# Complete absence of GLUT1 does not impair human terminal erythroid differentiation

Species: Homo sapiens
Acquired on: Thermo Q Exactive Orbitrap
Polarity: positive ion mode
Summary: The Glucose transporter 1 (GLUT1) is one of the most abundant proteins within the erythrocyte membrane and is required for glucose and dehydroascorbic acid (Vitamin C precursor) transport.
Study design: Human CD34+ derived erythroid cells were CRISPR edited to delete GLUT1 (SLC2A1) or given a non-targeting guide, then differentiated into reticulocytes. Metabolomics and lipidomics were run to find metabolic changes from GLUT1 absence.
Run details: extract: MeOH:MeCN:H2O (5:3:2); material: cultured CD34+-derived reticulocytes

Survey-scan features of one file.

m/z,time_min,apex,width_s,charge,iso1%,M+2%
149.953,1.49,1.0e4,15,-,-,-
119.082,1.49,9.3e3,4,-,-,-
119.086,1.49,8.6e3,8,-,-,-
630.192,1.49,8.2e3,3,-,-,-
71.030,1.50,5.9e4,52,-,-,-
155.070,1.50,8.5e3,8,-,-,-
137.987,1.51,3.5e4,41,-,-,-
164.995,1.51,1.0e4,29,-,-,-
112.087,1.51,1.6e5,62,-,-,-
100.076,1.51,9.6e4,55,-,-,-
157.122,1.51,2.9e4,62,-,-,-
90.009,1.51,1.9e4,6,-,-,-
221.092,1.51,1.2e4,16,-,-,-
243.170,1.51,1.1e4,6,-,-,-
163.998,1.52,1.1e4,30,-,-,-
115.051,1.52,9.2e3,5,-,-,-
151.075,1.53,9.3e3,30,-,-,-
79.000,1.54,1.4e4,4,-,-,-
149.961,1.54,9.0e3,9,-,-,-
185.984,1.54,9.0e3,16,-,-,-
162.998,1.55,1.3e5,41,-,-,-
167.977,1.55,5.4e4,41,-,-,-
116.966,1.55,4.6e4,44,-,-,-
138.986,1.55,3.3e4,42,-,-,-
137.964,1.55,3.2e4,55,-,-,-
112.956,1.55,2.9e4,55,-,-,-
554.175,1.55,2.3e4,54,-,-,-
190.993,1.55,2.0e4,42,-,-,-
90.009,1.55,2.0e4,4,-,-,-
107.951,1.55,1.8e4,47,-,-,-
208.944,1.55,1.8e4,37,-,-,-
758.220,1.55,1.7e4,50,-,-,-
121.966,1.55,1.6e4,47,-,-,-
169.122,1.55,1.5e4,49,-,-,-
303.199,1.55,1.5e4,11,-,-,-
162.002,1.55,1.4e4,38,-,-,-
759.221,1.55,1.4e4,36,-,-,-
742.195,1.55,1.4e4,34,-,-,-
156.042,1.55,1.3e4,20,-,-,-
480.156,1.55,9.7e3,3,-,-,-
82.946,1.55,9.4e3,10,-,-,-
70.959,1.55,9.2e3,7,-,-,-
186.185,1.55,8.4e3,3,-,-,-
610.183,1.56,1.5e4,50,-,-,-
83.022,1.56,1.1e4,24,-,-,-
241.101,1.56,1.1e4,6,-,-,-
537.166,1.56,1.0e4,9,-,-,-
520.139,1.56,8.8e3,5,-,-,-
123.041,1.56,7.1e3,2,-,-,-
83.039,1.57,1.4e4,39,-,-,-
83.050,1.57,7.8e3,9,-,-,-
149.966,1.58,1.5e4,40,-,-,-
84.064,1.58,8.8e3,3,-,-,-
450.018,1.59,2.7e4,54,-,-,-
225.131,1.59,2.4e4,30,-,-,-
144.957,1.59,2.2e4,50,-,-,-
526.953,1.59,1.4e4,33,-,-,-
89.940,1.60,2.3e4,52,-,-,-
168.989,1.61,2.0e4,48,-,-,-
139.050,1.61,1.3e4,32,-,-,-
703.213,1.61,1.2e4,25,-,-,-
184.144,1.61,1.1e4,36,-,-,-
174.112,1.61,1.0e4,8,-,-,-
428.036,1.62,1.8e5,47,1,13,-
224.128,1.62,1.8e5,31,-,-,-
148.977,1.62,7.5e4,45,-,-,-
308.091,1.62,7.2e4,14,-,-,-
135.945,1.62,4.0e4,46,-,-,-
156.966,1.62,3.9e4,47,-,-,-
463.130,1.62,3.1e4,59,1,39,-
145.954,1.62,2.8e4,57,-,-,-
238.107,1.62,2.7e4,7,-,-,-
536.165,1.62,2.6e4,56,-,-,-
145.930,1.62,2.4e4,47,-,-,-
118.968,1.62,1.7e4,48,-,-,-
86.506,1.62,1.6e4,10,-,-,-
213.922,1.62,1.6e4,32,-,-,-
150.979,1.62,1.4e4,46,-,-,-
117.980,1.62,1.2e4,33,-,-,-
152.047,1.62,1.2e4,10,-,-,-
118.943,1.62,1.1e4,10,-,-,-
129.979,1.62,1.0e4,26,-,-,-
129.052,1.62,1.0e4,8,-,-,-
285.917,1.62,9.6e3,12,-,-,-
213.185,1.62,9.5e3,7,-,-,-
213.148,1.62,9.4e3,5,-,-,-
172.170,1.62,8.8e3,2,-,-,-
281.946,1.62,8.4e3,3,-,-,-
236.998,1.62,8.1e3,6,-,-,-
85.052,1.62,7.8e3,2,-,-,-
130.966,1.63,2.1e5,49,-,-,-
114.972,1.63,4.8e4,57,-,-,-
163.940,1.63,4.2e4,46,-,-,-
117.935,1.63,3.8e4,49,-,-,-
140.962,1.63,2.4e4,15,-,-,-
283.263,1.63,2.2e4,58,-,-,-
628.194,1.63,1.9e4,50,1,60,-
225.060,1.63,1.8e4,57,-,-,-
182.118,1.63,1.7e4,6,-,-,-
197.154,1.63,1.3e4,8,-,-,-
